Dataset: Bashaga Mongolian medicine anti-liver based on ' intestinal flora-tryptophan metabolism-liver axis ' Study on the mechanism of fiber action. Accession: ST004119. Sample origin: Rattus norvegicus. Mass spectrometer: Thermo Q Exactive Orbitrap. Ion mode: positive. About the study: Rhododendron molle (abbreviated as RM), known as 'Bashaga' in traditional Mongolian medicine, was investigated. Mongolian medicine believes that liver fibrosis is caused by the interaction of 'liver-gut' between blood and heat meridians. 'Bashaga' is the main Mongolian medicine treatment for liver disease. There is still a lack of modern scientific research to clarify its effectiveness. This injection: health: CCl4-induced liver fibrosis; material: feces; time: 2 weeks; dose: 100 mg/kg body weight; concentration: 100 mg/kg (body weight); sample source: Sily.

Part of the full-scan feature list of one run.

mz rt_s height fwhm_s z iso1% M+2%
245.1899 322 2.4e5 26 - - -
259.2055 322 2.4e5 28 - - -
227.1794 322 2.2e5 17 - - -
389.3191 322 2.0e5 13 - - -
259.1691 322 1.7e5 13 - - -
326.1962 322 1.6e5 31 - - -
369.2632 322 1.4e5 13 - - -
200.2498 322 1.3e5 24 - - -
433.3312 324 1.8e6 13 1 29 72
383.2402 324 8.2e5 13 - - -
505.2978 324 5.2e5 13 - - -
688.3739 324 4.9e5 17 - - -
481.2935 324 3.0e5 20 - - -
409.2566 324 2.6e5 28 - - -
220.1543 324 2.0e5 65 - - -
294.2144 324 1.7e5 26 - - -
191.1794 324 1.7e5 17 - - -
364.2327 324 1.6e5 59 - - -
313.2160 324 1.5e5 13 - - -
277.2161 326 1.7e6 13 - - -
272.2583 326 6.6e5 17 - - -
448.3895 326 5.1e5 24 - - -
310.2740 326 3.8e5 11 - - -
111.5222 326 3.4e5 22 - - -
693.3290 326 2.6e5 11 - - -
132.5313 326 2.0e5 48 - - -
295.1903 328 1.1e6 9 - - -
404.3267 328 9.4e5 11 - - -
499.3392 328 9.1e5 11 - - -
441.2998 328 8.3e5 17 - - -
412.2546 328 7.4e5 9 - - -
403.2841 328 6.5e5 11 - - -
385.2734 328 4.1e5 17 - - -
465.2832 328 1.7e5 30 - - -
179.1430 328 1.7e5 39 - - -
463.3425 328 1.4e5 20 - - -
531.3656 331 1.0e6 30 1 30 -
229.1586 331 1.0e6 19 - - -
416.3143 331 9.3e5 6 - - -
459.3097 331 9.0e5 35 1 26 -
529.2726 331 8.4e5 11 - - -
529.3501 331 7.6e5 28 1 43 -
412.2910 331 6.8e5 11 - - -
653.2565 331 6.7e5 11 - - -
412.2326 331 6.4e5 26 - - -
172.9564 331 6.2e5 37 - - -
401.2300 331 5.6e5 13 - - -
531.2734 331 5.6e5 9 - - -
426.3212 331 5.5e5 9 - - -
533.3451 331 5.2e5 39 - - -
432.2796 331 5.2e5 11 - - -
545.3444 331 5.0e5 50 - - -
484.3626 331 4.7e5 9 - - -
461.2886 331 4.6e5 19 - - -
460.2880 331 4.6e5 15 - - -
109.1016 331 4.5e5 26 - - -
237.1849 331 4.3e5 15 - - -
263.2003 331 4.2e5 34 - - -
579.3501 331 4.2e5 11 - - -
243.1744 331 4.2e5 15 - - -
525.3181 331 4.1e5 17 - - -
217.1588 331 4.1e5 30 - - -
463.2662 331 3.7e5 19 - - -
547.3243 331 3.6e5 22 - - -
581.3651 331 3.6e5 17 - - -
447.2719 331 3.6e5 19 - - -
427.3577 331 3.3e5 19 - - -
195.1017 331 3.3e5 9 - - -
154.0050 331 3.3e5 21 - - -
490.3228 331 3.2e5 28 - - -
157.1012 331 3.1e5 26 - - -
307.2267 331 2.8e5 17 - - -
483.2713 331 2.5e5 15 - - -
493.3146 331 2.4e5 11 - - -
186.9811 331 2.3e5 35 - - -
465.3214 331 2.2e5 24 - - -
449.3041 331 2.1e5 15 - - -
531.2926 331 1.9e5 11 - - -
462.2358 333 1.1e6 9 - - -
598.3364 333 8.4e5 9 - - -
324.2014 333 7.4e5 9 - - -
424.3897 333 7.2e5 9 - - -
277.1798 333 6.4e5 15 - - -
139.0179 333 4.8e5 169 - - -
602.4102 333 4.3e5 11 - - -
533.3811 333 4.0e5 63 - - -
448.3138 333 3.6e5 17 - - -
531.3298 333 3.6e5 19 - - -
509.3091 333 3.0e5 17 - - -
619.3359 333 3.0e5 20 - - -
507.2928 333 2.2e5 17 - - -
489.2831 333 2.1e5 52 - - -
533.3079 333 2.1e5 24 - - -
511.3396 333 1.7e5 9 - - -
223.1328 335 1.6e6 19 - - -
514.3217 335 1.2e6 15 - - -
437.3019 335 9.0e5 11 - - -
427.3203 335 8.6e5 30 1 35 -
459.2838 335 7.9e5 11 - - -
462.3033 335 7.5e5 11 - - -
